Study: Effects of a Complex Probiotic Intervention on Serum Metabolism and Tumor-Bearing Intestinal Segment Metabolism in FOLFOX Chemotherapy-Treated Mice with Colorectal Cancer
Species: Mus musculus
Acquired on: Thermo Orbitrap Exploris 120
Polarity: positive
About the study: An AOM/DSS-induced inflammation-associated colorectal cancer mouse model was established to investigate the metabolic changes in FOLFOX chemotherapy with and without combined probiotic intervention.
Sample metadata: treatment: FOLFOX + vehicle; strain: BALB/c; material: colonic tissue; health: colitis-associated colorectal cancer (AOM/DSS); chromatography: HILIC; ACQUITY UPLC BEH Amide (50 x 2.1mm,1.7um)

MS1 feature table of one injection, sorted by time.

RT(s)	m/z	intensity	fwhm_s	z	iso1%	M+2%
311	175.110	4.3e5	6	-	-	-
311	179.118	4.0e5	47	-	-	-
311	278.880	3.5e5	24	-	-	-
312	147.113	2.8e6	9	-	-	-
313	97.076	1.3e6	33	-	-	-
314	220.925	4.0e5	17	-	-	-
315	158.922	4.4e5	27	-	-	-
315	165.138	2.7e5	17	-	-	-
316	158.165	2.7e6	43	1	8	-
316	144.982	1.3e6	38	1	5	50
316	142.948	7.4e5	28	-	-	-
316	120.081	4.6e5	20	-	-	-
316	111.091	3.6e5	33	-	-	-
316	164.930	3.3e5	24	-	-	-
316	137.107	2.8e5	27	-	-	-
317	89.107	4.0e5	43	-	-	-
317	180.904	3.1e5	22	-	-	-
317	177.138	2.5e5	20	-	-	-
318	72.081	6.1e5	47	-	-	-
321	146.165	3.9e5	22	1	8	-
326	130.159	9.4e5	13	1	9	-
338	74.096	1.9e6	17	-	-	-
343	74.096	3.0e6	9	-	-	-
